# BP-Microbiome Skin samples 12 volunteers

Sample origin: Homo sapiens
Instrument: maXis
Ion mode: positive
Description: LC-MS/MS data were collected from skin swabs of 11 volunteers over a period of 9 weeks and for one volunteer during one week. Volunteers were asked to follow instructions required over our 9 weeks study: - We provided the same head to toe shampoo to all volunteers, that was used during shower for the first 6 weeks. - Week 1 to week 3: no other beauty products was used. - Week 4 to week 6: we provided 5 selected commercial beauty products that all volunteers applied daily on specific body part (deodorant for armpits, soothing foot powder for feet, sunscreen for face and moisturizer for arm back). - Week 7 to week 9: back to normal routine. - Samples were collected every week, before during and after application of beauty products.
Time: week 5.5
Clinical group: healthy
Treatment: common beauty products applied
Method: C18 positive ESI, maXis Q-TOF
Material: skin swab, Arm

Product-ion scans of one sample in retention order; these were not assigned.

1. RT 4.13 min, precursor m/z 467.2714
strong (>30%): 111.041 207.105 211.139 327.194 449.273 467.276
medium (5-30%): 268.157 351.212 401.138 450.263

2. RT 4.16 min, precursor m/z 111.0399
strong (>30%): 96.010 99.012
medium (5-30%): 90.893 97.026

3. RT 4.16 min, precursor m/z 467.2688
strong (>30%): 121.039 185.132 251.125 467.271
medium (5-30%): 219.198 233.119 235.108 280.064 377.674 449.266

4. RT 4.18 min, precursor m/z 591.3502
strong (>30%): 278.190
medium (5-30%): 124.079 164.100 192.089 212.194 233.129 234.137 347.919 547.009 589.301

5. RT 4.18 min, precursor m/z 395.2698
strong (>30%): 85.065 101.062 118.087 279.203 366.188
medium (5-30%): 95.084 158.923 217.154 278.188 377.230

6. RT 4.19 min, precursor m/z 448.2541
strong (>30%): 123.080 154.133 171.100 278.968 391.175 393.264 405.798 411.166 413.215 413.257

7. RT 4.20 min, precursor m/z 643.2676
strong (>30%): 181.050 278.193
medium (5-30%): 182.048 289.142 343.103 417.166 418.160 553.149 589.012 624.103

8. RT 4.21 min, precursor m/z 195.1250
strong (>30%): 89.066 109.955 133.081 148.068 154.981 179.080

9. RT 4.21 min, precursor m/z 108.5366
strong (>30%): 98.016 98.511
medium (5-30%): 96.009 97.512 98.704 101.010

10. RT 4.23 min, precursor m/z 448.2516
strong (>30%): 227.126 411.271 413.213
medium (5-30%): 147.119 149.061 171.099 207.145 210.126 228.173 414.227

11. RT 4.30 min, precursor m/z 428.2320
strong (>30%): 127.075 149.093 203.179 257.165 302.950 311.220 342.939 413.216 428.229
medium (5-30%): 140.068

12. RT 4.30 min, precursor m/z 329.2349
strong (>30%): 99.048 107.082 165.053 173.115 173.136 193.117 226.223 284.211 293.703 311.163

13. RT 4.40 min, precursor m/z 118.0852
strong (>30%): 118.086
medium (5-30%): 98.980

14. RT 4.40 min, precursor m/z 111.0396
strong (>30%): 87.005 88.020 96.009 97.027 99.014

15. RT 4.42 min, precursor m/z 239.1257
strong (>30%): 239.124
medium (5-30%): 105.031 133.085 163.075 181.115 211.081 223.115
weak (<5%): 123.115

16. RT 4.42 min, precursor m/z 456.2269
strong (>30%): 239.127
medium (5-30%): 114.112 138.104 146.055 211.105 242.093 319.079 361.120 404.193 405.253

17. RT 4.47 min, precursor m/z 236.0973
strong (>30%): 97.100 109.098 119.090 155.072 171.099 181.083 207.076 209.046 228.056 236.097

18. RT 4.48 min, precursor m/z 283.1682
strong (>30%): 97.061 107.050 167.141 208.131 234.088 235.105 241.908 249.181 265.154 283.165

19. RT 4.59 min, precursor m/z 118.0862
strong (>30%): 118.088
medium (5-30%): 89.053 95.010 100.019
weak (<5%): 101.072

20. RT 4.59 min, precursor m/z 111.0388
strong (>30%): 79.016 87.002 88.023 96.014 97.032 99.018 100.035 105.015
medium (5-30%): 102.001

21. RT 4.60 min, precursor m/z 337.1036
strong (>30%): 135.111 159.099 222.189 237.188 278.168 290.211 291.154 334.771 335.184 337.100

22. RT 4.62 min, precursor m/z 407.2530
strong (>30%): 139.049 407.256
medium (5-30%): 133.021 140.052 141.122 149.064 196.148 217.148 227.162 249.150

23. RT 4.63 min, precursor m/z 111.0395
strong (>30%): 88.022 90.522 98.511 99.018 99.515 107.519
medium (5-30%): 90.352

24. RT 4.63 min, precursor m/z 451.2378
strong (>30%): 133.097 147.119 190.128 201.172 249.103 286.182 347.170 396.236 427.250 431.340

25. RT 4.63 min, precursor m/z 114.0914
strong (>30%): 114.091
medium (5-30%): 94.042

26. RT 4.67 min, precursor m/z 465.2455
strong (>30%): 133.068 134.066 139.054 178.936 182.007 279.123 297.139 418.059 444.854 445.290

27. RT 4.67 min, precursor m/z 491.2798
strong (>30%): 491.281
medium (5-30%): 123.078 165.125 205.084 239.185 305.133 333.177 371.744 443.162 455.364

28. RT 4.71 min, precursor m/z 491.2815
strong (>30%): 125.095 297.213 491.280
medium (5-30%): 102.088 144.109 164.105 234.085 417.254 453.411 455.351

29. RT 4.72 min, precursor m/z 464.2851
strong (>30%): 105.037 141.091 149.057 191.237 211.101 341.094 388.965 402.864 427.256 429.250

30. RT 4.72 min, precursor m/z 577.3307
strong (>30%): 102.066 167.072 190.030 252.124 325.266 335.185 403.231 460.119 505.316 541.282

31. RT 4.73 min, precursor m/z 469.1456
strong (>30%): 467.261 469.145
medium (5-30%): 155.142 192.104 218.157 229.182 285.036 285.211 451.286 467.328

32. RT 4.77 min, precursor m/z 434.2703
strong (>30%): 95.062 129.050 139.051 183.103 227.120 228.128 312.666 365.150 399.296 408.746

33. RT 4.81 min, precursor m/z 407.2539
strong (>30%): 115.042 139.048 162.135 315.227 405.263 407.252
medium (5-30%): 140.080 141.089 211.138 359.237

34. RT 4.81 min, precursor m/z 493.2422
strong (>30%): 130.075 249.106 305.139 491.708 493.242
medium (5-30%): 99.044 125.062 246.134 325.133 373.229

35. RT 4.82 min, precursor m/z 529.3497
strong (>30%): 189.132 227.160 243.168 262.140 285.842 461.297 473.386 475.308 511.321 529.348

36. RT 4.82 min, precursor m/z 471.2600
strong (>30%): 119.090 169.116 189.107 227.130 245.140 259.072 267.194 283.150 385.163 405.233

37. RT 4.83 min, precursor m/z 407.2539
strong (>30%): 407.260
medium (5-30%): 121.040 135.120 173.149 184.996 313.862 318.071 363.261 384.165 387.183

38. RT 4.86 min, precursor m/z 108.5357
strong (>30%): 87.003 89.440 95.509 97.517 98.513
medium (5-30%): 98.755

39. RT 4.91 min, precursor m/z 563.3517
strong (>30%): 135.082 151.115 173.131 245.139 325.172 329.196 359.206 369.234 561.336 563.353

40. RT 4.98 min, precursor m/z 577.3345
strong (>30%): 95.049 153.088 176.123 177.113 245.072 263.095 402.249 539.175 555.522 575.352

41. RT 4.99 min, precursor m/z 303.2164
strong (>30%): 75.046 83.049 99.083 131.072 137.138 155.142 171.149 193.084 222.198 303.212

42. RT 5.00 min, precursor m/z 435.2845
strong (>30%): 139.052 435.280
medium (5-30%): 125.066 140.054 140.071 227.906 278.138 323.268 334.171 364.179

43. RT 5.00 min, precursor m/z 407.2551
strong (>30%): 121.038 407.257
medium (5-30%): 123.120 135.049 141.124 252.200 255.100 389.240 390.244 405.269

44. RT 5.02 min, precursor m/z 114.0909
strong (>30%): 114.093
medium (5-30%): 79.799 90.948

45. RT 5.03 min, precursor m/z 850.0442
strong (>30%): 209.115 267.048 322.215 342.030 373.252 543.964 584.063 787.691 807.986 850.038

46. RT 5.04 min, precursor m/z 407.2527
strong (>30%): 407.254
medium (5-30%): 111.064 121.040 121.101 122.046 129.050 167.147 355.221 389.247 397.678

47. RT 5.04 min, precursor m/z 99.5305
strong (>30%): 88.023 90.530 99.531

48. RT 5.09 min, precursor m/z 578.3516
strong (>30%): 157.084 177.114 214.112 227.127 231.129 245.137 373.220 383.211 526.325 543.306

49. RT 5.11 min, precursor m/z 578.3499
strong (>30%): 113.059 299.214 337.110 507.350 521.291 525.292 543.313 557.398 561.131 578.356

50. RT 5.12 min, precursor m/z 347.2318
strong (>30%): 151.151 189.124 215.124 252.946 261.181 288.936 289.176 307.151 311.230 347.234

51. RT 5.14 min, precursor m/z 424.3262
strong (>30%): 117.088 131.070 157.118 159.081 166.095 181.129 255.116 259.209 407.302 408.307

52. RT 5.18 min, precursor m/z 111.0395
strong (>30%): 87.001 88.020 100.033 100.137

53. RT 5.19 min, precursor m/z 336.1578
strong (>30%): 136.055 140.066 255.192 279.090 319.270 334.196 336.160
medium (5-30%): 208.108 218.116 319.096

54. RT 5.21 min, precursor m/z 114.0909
strong (>30%): 114.092
medium (5-30%): 113.070 114.023 114.055

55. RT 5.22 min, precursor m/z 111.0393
strong (>30%): 79.016 88.035 91.020 92.005 99.007 100.033 105.011

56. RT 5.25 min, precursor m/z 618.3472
strong (>30%): 96.048 171.102 227.126 273.194 327.949 345.195 491.351 541.023 584.312 602.431

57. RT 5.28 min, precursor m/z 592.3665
strong (>30%): 172.099 189.112 227.128 245.138 369.227 387.239 415.228 539.322 557.327 575.353

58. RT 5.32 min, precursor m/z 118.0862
strong (>30%): 118.085
medium (5-30%): 116.963 117.749

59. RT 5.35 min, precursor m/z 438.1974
strong (>30%): 173.116 438.196
medium (5-30%): 233.180 259.094 298.706 319.232 419.161 419.210 435.288 436.303

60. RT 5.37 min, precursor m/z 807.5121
strong (>30%): 393.309
medium (5-30%): 165.074 168.068 327.086 371.369 394.312 437.197 519.296 571.334 684.684
